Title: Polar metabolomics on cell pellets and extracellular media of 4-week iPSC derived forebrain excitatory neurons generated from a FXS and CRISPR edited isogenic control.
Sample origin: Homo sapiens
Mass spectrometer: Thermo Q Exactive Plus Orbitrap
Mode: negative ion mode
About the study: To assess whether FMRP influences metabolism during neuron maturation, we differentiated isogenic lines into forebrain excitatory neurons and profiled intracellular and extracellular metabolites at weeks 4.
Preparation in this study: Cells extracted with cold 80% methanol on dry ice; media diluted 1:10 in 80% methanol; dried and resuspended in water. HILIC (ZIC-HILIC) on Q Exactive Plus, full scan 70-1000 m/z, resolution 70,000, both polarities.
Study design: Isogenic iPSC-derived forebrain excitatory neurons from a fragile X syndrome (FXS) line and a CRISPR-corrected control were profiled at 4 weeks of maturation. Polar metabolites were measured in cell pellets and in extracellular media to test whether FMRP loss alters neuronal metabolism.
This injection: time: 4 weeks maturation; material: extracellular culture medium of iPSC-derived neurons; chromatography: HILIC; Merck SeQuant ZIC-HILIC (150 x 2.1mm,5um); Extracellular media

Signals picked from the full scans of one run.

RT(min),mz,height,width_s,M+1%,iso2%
7.34,83.024,5.4e6,19,4,-
7.34,148.051,3.0e6,20,9,-
7.34,122.035,2.6e6,19,6,-
7.34,92.024,2.6e6,19,-,-
7.34,136.051,2.5e6,17,6,-
7.34,133.051,2.5e6,14,-,-
7.34,121.051,2.3e6,14,-,-
7.34,159.067,2.1e6,19,-,-
7.34,93.008,1.9e6,11,-,-
7.34,124.051,1.6e6,20,-,-
7.34,107.024,1.6e6,13,-,-
7.34,107.043,1.5e6,19,12,-
7.34,98.023,1.4e6,39,-,-
7.34,94.924,1.3e6,10,-,-
7.34,110.035,1.3e6,20,-,-
7.34,121.040,1.2e6,39,-,-
7.34,95.024,1.1e6,19,-,-
7.34,125.035,1.1e6,13,-,-
7.34,108.019,1.1e6,17,-,-
7.34,149.046,1.0e6,20,-,-
7.34,99.019,9.9e5,22,-,-
7.38,292.104,8.1e6,10,14,3
7.41,96.969,5.6e6,13,-,-
7.41,98.966,2.4e6,13,-,-
7.43,217.048,6.0e7,14,7,35
7.43,128.891,2.3e6,11,13,110
7.43,92.927,2.2e6,16,-,-
7.43,94.924,1.7e6,9,-,-
7.43,207.068,1.6e6,13,-,-
7.43,132.885,1.1e6,11,-,-
7.46,181.071,1.6e7,14,7,1
7.46,285.046,9.0e6,13,5,3
7.46,371.137,2.5e6,11,12,3
7.46,284.049,2.4e6,13,-,-
7.48,132.056,4.9e6,20,-,-
7.50,89.023,3.9e6,70,4,-
7.50,136.051,2.2e6,22,6,-
7.53,142.050,1.1e6,29,-,-
7.60,130.040,1.9e6,13,-,-
7.67,81.044,1.4e6,73,-,-
7.70,215.032,1.5e6,10,6,31
7.70,300.130,2.6e6,11,12,1
7.74,298.115,2.6e6,10,11,-
7.75,259.091,6.3e6,10,9,1
7.77,118.050,8.8e7,11,5,-
7.77,74.023,6.1e6,13,3,-
7.77,94.979,6.0e6,24,-,-
7.77,292.017,1.8e6,10,-,-
7.77,195.050,1.3e6,10,8,-
7.77,72.008,1.2e6,13,-,-
7.79,83.024,3.5e6,6,-,-
7.79,165.040,2.7e6,10,5,-
7.79,91.029,2.6e6,6,-,-
7.84,295.103,1.7e6,9,12,-
7.86,130.086,9.7e6,123,-,-
7.86,89.023,3.1e6,30,-,-
7.89,107.035,8.9e6,14,-,-
7.89,83.024,5.5e6,6,4,-
7.89,130.050,4.3e6,11,7,-
7.89,92.024,2.4e6,4,-,-
7.89,118.040,1.9e6,29,-,-
7.89,120.056,1.8e6,14,-,-
7.89,93.045,1.0e6,21,-,-
7.89,137.035,9.4e5,33,-,-
7.93,154.061,4.9e7,20,7,-
7.93,331.114,2.9e6,13,13,-
7.96,106.040,1.6e7,6,-,-
7.96,94.979,6.7e6,56,-,-
7.96,88.039,4.8e6,11,4,-
7.98,76.969,9.4e5,119,-,-
8.08,322.114,1.6e6,9,11,-
8.10,106.040,1.6e7,14,-,-
8.10,91.029,3.2e6,26,-,-
8.10,130.040,1.6e6,10,-,-
8.15,193.035,1.8e7,11,7,1
8.15,124.006,2.5e6,9,-,-
8.15,113.023,9.9e5,14,-,-
8.17,145.061,4.9e7,11,5,-
8.17,127.050,3.9e6,11,5,-
8.17,313.113,2.7e6,10,9,1
8.20,466.124,1.1e6,7,17,3
8.22,128.034,5.3e6,13,6,27
8.24,487.179,1.3e7,9,20,4
8.24,145.051,4.8e6,27,-,-
8.24,131.035,3.2e6,10,-,-
8.24,121.051,1.8e6,17,-,-
8.24,136.051,1.4e6,10,-,-
8.29,341.109,1.5e7,11,13,2
8.29,131.045,1.6e6,13,4,-
8.29,496.179,4.3e6,13,21,5
8.29,473.163,2.3e6,9,19,4
8.31,404.105,1.3e6,12,14,4
8.31,161.045,1.2e6,13,-,-
8.34,120.056,2.2e6,39,-,-
8.39,91.029,2.8e6,16,-,-
8.39,136.051,1.9e6,20,-,-
8.39,147.067,1.2e6,26,-,-
8.39,118.050,9.9e5,16,-,-
8.41,131.035,2.7e6,14,-,-
8.43,172.957,1.3e6,11,-,-
8.46,104.034,5.5e6,4,-,-
8.51,446.152,1.1e6,13,19,3
8.53,281.087,1.3e6,17,10,-
8.55,82.028,1.7e6,20,-,-
8.55,121.051,1.2e6,13,5,-
8.58,74.023,2.7e6,14,3,-
8.58,146.045,2.0e6,10,6,-
8.58,151.062,1.2e6,10,-,-
8.60,231.060,2.7e6,13,6,-
8.60,278.001,1.0e6,16,-,-
8.65,174.040,2.2e7,10,7,-
8.65,130.050,1.4e6,11,7,-
8.72,83.024,2.1e6,14,-,-
8.72,131.035,1.5e6,17,-,-
8.72,136.051,1.1e6,16,-,-
8.84,172.957,2.0e6,10,-,-
8.89,94.979,6.0e6,7,-,-
8.89,91.029,1.5e6,10,-,-
8.94,172.957,2.2e6,17,-,-
9.11,91.029,1.3e6,9,-,-
9.11,130.040,9.7e5,30,7,9
9.20,132.056,2.6e6,6,-,-
9.20,136.051,9.5e5,7,-,-
9.23,112.039,1.0e6,32,-,-
9.25,101.023,1.1e6,4,-,-
9.32,101.023,1.2e6,11,-,-
9.33,409.060,5.6e6,24,-,-
9.37,107.035,4.8e6,10,-,-
9.37,109.040,3.2e6,9,-,-
9.37,145.051,2.5e6,9,8,3
9.37,132.056,2.2e6,6,-,-
9.37,91.029,1.6e6,11,-,-
9.37,122.035,1.3e6,10,-,-
9.37,136.051,1.2e6,10,-,-
9.39,113.023,4.7e6,19,-,-
9.42,193.035,8.4e7,26,7,-
9.42,103.002,4.5e6,13,4,-
9.47,83.024,1.8e6,9,-,-
9.49,395.064,1.3e7,20,14,3
9.49,387.079,3.4e6,22,13,-
9.49,89.023,2.8e6,95,-,-
9.49,175.024,2.1e6,26,-,-
9.49,195.039,1.2e6,26,8,-
9.49,394.068,3.4e6,20,-,-
9.51,94.979,6.2e6,11,-,-
9.51,131.034,2.2e6,24,-,-
9.59,133.013,3.8e6,16,5,-
9.59,179.055,1.6e6,13,8,-
9.66,91.029,1.2e6,13,-,-
9.78,94.979,5.0e6,13,-,-
9.78,78.958,1.1e6,17,-,-
9.80,106.040,7.4e6,19,5,2
9.80,107.035,3.6e6,19,4,-
9.80,109.040,2.3e6,52,-,-
9.80,132.056,1.9e6,19,8,-
9.80,145.051,1.7e6,19,7,5
9.80,91.029,1.2e6,41,6,-
9.80,131.035,1.1e6,6,-,-
9.85,96.968,2.6e6,58,-,-
9.92,94.979,4.8e6,7,-,-
10.14,154.061,1.6e6,52,-,-
10.26,94.979,5.1e6,10,-,-
10.26,440.133,1.5e6,12,19,-
10.31,106.040,5.1e6,30,-,-
10.38,94.979,5.2e6,6,-,-
10.38,172.957,1.0e6,45,-,-
10.50,83.024,1.3e6,9,-,-
10.50,91.029,9.8e5,10,-,-
10.53,94.979,4.7e6,7,-,-
10.60,88.987,1.1e6,7,-,-
10.65,332.969,1.6e6,12,6,4
10.65,254.991,9.4e6,15,7,2
10.70,352.959,2.0e6,7,7,5
10.74,96.959,5.9e7,7,-,-
10.79,96.959,7.9e7,9,0,5
10.79,194.927,2.0e7,12,0,9
10.79,107.035,1.6e6,7,-,-
10.82,216.909,2.3e6,16,-,-
10.84,174.937,1.7e6,16,-,-
10.96,191.019,1.2e7,9,7,1
10.96,111.008,1.1e6,10,5,-
11.03,96.968,9.3e5,15,-,-
11.20,107.035,1.1e6,29,3,-
11.54,94.979,5.0e6,101,-,-
11.64,106.040,1.8e7,7,-,-
11.71,83.024,5.6e6,13,-,-
11.76,132.056,6.9e6,13,-,-
11.76,171.067,3.1e6,50,9,-
11.76,198.078,1.3e6,50,-,-
11.76,146.071,1.2e6,73,-,-
11.76,214.073,1.1e6,49,-,-
11.78,106.040,2.7e7,6,-,-
11.78,107.024,1.9e6,19,-,-
11.81,98.024,1.4e6,20,-,-
11.86,173.082,1.1e6,73,-,-
12.10,201.078,1.1e6,50,-,-
12.19,106.040,3.8e7,25,6,2
12.19,107.035,1.8e7,50,4,-
12.19,109.040,1.2e7,50,6,-
12.19,145.051,9.7e6,49,7,4
12.19,83.024,9.0e6,37,4,-
12.19,132.056,8.4e6,37,8,2
12.19,91.029,6.2e6,46,6,3
12.19,131.035,5.9e6,50,-,-
12.19,122.035,5.9e6,49,-,-
12.19,148.051,5.6e6,50,-,-
12.19,134.035,4.8e6,50,-,-
12.19,136.051,4.6e6,50,6,-
12.19,92.024,4.3e6,48,4,19
12.19,118.040,3.8e6,50,-,-
12.19,163.062,3.8e6,50,-,-
12.19,157.051,3.6e6,50,-,-
12.19,120.056,3.6e6,50,7,5
12.19,105.045,3.4e6,50,-,-
12.19,130.040,3.3e6,50,8,-
12.19,121.051,3.3e6,50,5,-
12.19,133.051,3.3e6,50,5,-
12.19,159.067,3.3e6,50,7,-
12.19,107.024,3.2e6,32,-,-
12.19,175.062,3.0e6,50,-,-
12.19,150.066,2.7e6,50,9,-
12.19,121.040,2.5e6,81,8,-
12.19,124.051,2.5e6,50,-,-
12.19,108.019,2.5e6,50,-,-
12.19,186.078,2.4e6,50,10,-
12.19,90.008,2.4e6,50,-,-
12.19,123.055,2.3e6,73,-,-
12.19,93.008,2.3e6,46,-,-
12.19,110.035,2.2e6,48,-,-
12.19,95.024,2.2e6,50,-,-
12.19,147.067,2.2e6,50,-,-
12.19,162.066,2.2e6,50,9,-
12.19,189.078,2.1e6,73,-,-
12.19,149.046,2.1e6,48,-,-
12.19,172.062,1.9e6,50,-,-
12.19,82.040,1.9e6,71,-,-
12.19,187.062,1.9e6,73,10,-
12.19,99.019,1.8e6,73,-,-
12.19,125.035,1.8e6,49,-,-
12.19,160.051,1.8e6,73,-,-
12.19,137.035,1.7e6,50,-,-
12.19,161.046,1.7e6,49,-,-
12.19,144.056,1.6e6,48,-,-
12.19,173.046,1.6e6,50,-,-
12.19,202.073,1.6e6,50,-,-
12.19,119.024,1.6e6,50,-,-
12.19,177.077,1.6e6,50,-,-
12.19,146.035,1.5e6,50,-,-
12.19,111.019,1.5e6,48,-,-
12.19,116.024,1.4e6,50,-,-
12.19,97.039,1.4e6,56,-,-
12.19,133.040,1.4e6,73,-,-
12.19,152.046,1.3e6,48,-,-
12.19,138.066,1.3e6,50,-,-
12.19,164.046,1.3e6,50,-,-
12.19,94.003,1.2e6,19,-,-
12.19,150.030,1.2e6,48,-,-
12.19,216.089,1.2e6,73,-,-
12.19,123.019,1.2e6,49,-,-
12.19,111.055,1.2e6,73,-,-
12.19,117.020,1.1e6,48,-,-
12.19,158.046,1.1e6,49,-,-
12.19,184.062,1.1e6,50,-,-
12.19,190.073,1.1e6,50,-,-
12.19,166.061,1.0e6,50,-,-
12.19,138.030,1.0e6,46,-,-
12.19,135.055,1.0e6,49,-,-
12.19,139.050,9.7e5,50,-,-
12.19,140.046,9.6e5,48,-,-
12.19,108.055,9.5e5,50,-,-
12.19,120.019,9.4e5,50,-,-
12.19,191.057,9.3e5,58,-,-
12.48,106.040,2.6e7,17,-,-
12.50,154.061,1.3e6,144,-,-
12.55,145.097,8.8e6,16,7,-
12.60,116.927,1.1e6,69,-,-
12.65,106.040,1.9e7,4,-,-
12.74,106.040,3.2e7,7,-,-
12.74,107.035,1.5e7,26,-,-
12.74,91.029,5.3e6,27,-,-
12.74,82.028,3.2e6,82,3,-
12.74,81.044,2.0e6,137,-,-
12.89,106.040,2.0e7,6,-,-
13.01,172.957,1.9e6,295,-,-
13.03,106.040,1.4e7,9,-,-
13.08,173.104,8.2e6,23,7,-
13.10,131.082,1.8e6,22,6,-
13.20,106.040,2.0e7,7,-,-
13.27,91.029,3.9e6,52,-,-
13.39,106.040,2.0e7,6,-,-
13.49,106.040,1.9e7,9,-,-
13.63,94.979,4.3e6,13,-,-
13.66,106.040,1.5e7,7,-,-
13.75,106.040,1.8e7,6,-,-
13.75,91.029,3.4e6,12,-,-
14.26,106.040,1.8e7,10,-,-
14.26,91.029,3.4e6,22,-,-
14.36,106.040,2.2e7,6,-,-
14.40,109.040,1.0e7,42,-,-
14.40,83.024,7.1e6,42,3,-
14.40,136.051,4.4e6,32,6,-
14.40,92.024,3.4e6,32,5,23
14.40,108.019,2.2e6,32,6,-
14.40,95.024,2.1e6,32,-,-
14.40,99.019,1.5e6,42,-,-
14.40,111.019,1.3e6,36,-,-
14.40,97.039,1.2e6,37,-,-
14.40,190.073,1.1e6,32,-,-
14.40,178.061,9.5e5,32,-,-
14.43,107.035,1.6e7,32,-,-
14.43,145.051,8.1e6,37,10,-
14.43,132.056,7.8e6,43,-,-
14.43,131.035,6.0e6,32,-,-
14.43,122.035,5.8e6,32,-,-
14.43,91.029,5.6e6,25,7,3
14.43,148.051,5.2e6,32,8,-
14.43,134.035,4.6e6,32,6,-
14.43,118.040,4.0e6,32,-,-
14.43,163.062,3.8e6,32,6,5
14.43,157.051,3.8e6,32,-,-
14.43,120.056,3.5e6,32,-,-
14.43,130.040,3.4e6,23,9,-
14.43,121.051,3.2e6,42,6,-
14.43,133.051,3.2e6,32,-,-
14.43,105.045,3.1e6,39,-,-
14.43,175.062,3.1e6,32,8,-
14.43,171.067,2.9e6,40,-,-
14.43,82.028,2.9e6,43,5,8
14.43,107.024,2.9e6,32,8,4
14.43,159.067,2.8e6,32,7,-
14.43,90.008,2.7e6,26,-,-
14.43,121.040,2.7e6,42,7,-
14.43,93.008,2.3e6,32,-,-
14.43,189.078,2.2e6,32,7,-
14.43,124.051,2.2e6,39,-,-
14.43,123.055,2.1e6,42,-,-
14.43,147.067,2.1e6,32,9,-
14.43,162.066,2.1e6,37,8,10
14.43,187.062,2.0e6,32,-,-
14.43,110.035,2.0e6,42,-,-
14.43,202.073,2.0e6,29,-,-
14.43,160.051,1.9e6,32,10,-
14.43,173.046,1.9e6,30,-,-
14.43,119.024,1.8e6,32,-,-
14.43,98.023,1.8e6,42,-,-
14.43,149.046,1.8e6,32,-,-
14.43,146.035,1.7e6,32,-,-
14.43,125.035,1.7e6,32,-,-
14.43,133.040,1.7e6,29,-,-
14.43,161.046,1.7e6,32,-,-
14.43,172.062,1.6e6,32,-,-
14.43,144.056,1.5e6,32,-,-
14.43,137.035,1.5e6,42,-,-
14.43,177.077,1.5e6,32,-,-
14.43,164.046,1.5e6,30,-,-
14.43,116.024,1.4e6,32,-,-
14.43,201.078,1.3e6,32,8,-
14.43,216.089,1.3e6,37,-,-
14.43,146.071,1.3e6,32,-,-
14.43,214.073,1.3e6,32,-,-
14.43,150.030,1.2e6,32,-,-
14.43,86.023,1.2e6,45,-,-
14.43,152.046,1.2e6,32,-,-
14.43,198.078,1.2e6,32,-,-
14.43,117.020,1.2e6,30,-,-
14.43,139.050,1.2e6,26,-,-
14.43,123.019,1.1e6,32,-,-
14.43,166.061,1.1e6,32,-,-
14.43,184.062,1.1e6,32,-,-
14.43,94.003,1.1e6,32,-,-
14.43,120.019,1.1e6,30,-,-
14.43,191.057,1.1e6,30,-,-
14.43,138.066,1.1e6,37,-,-
14.43,158.046,1.0e6,32,-,-
14.43,174.067,1.0e6,32,-,-
14.43,188.057,9.8e5,32,-,-
14.43,147.030,9.5e5,32,-,-
14.43,138.030,9.4e5,32,-,-
14.43,135.019,9.3e5,9,-,-
14.43,205.073,9.2e5,26,-,-
14.48,106.040,1.9e7,7,-,-
14.60,130.040,3.2e6,9,-,-
14.60,150.066,2.5e6,39,6,-
14.60,186.078,2.0e6,37,10,-
14.60,173.082,1.0e6,39,-,-
14.60,135.055,1.0e6,32,-,-
14.91,106.040,1.4e7,16,-,-
14.91,91.029,2.8e6,10,-,-
15.10,91.029,2.5e6,13,-,-
15.15,94.979,4.5e6,94,-,-
15.37,91.029,1.0e6,9,-,-
15.49,94.979,4.5e6,6,-,-
15.56,91.029,9.7e5,6,-,-
15.68,94.979,4.5e6,25,-,-
15.90,91.029,1.2e6,13,-,-
16.10,94.979,4.5e6,13,-,-
16.22,94.979,4.2e6,4,-,-
16.34,194.905,2.3e6,26,-,-
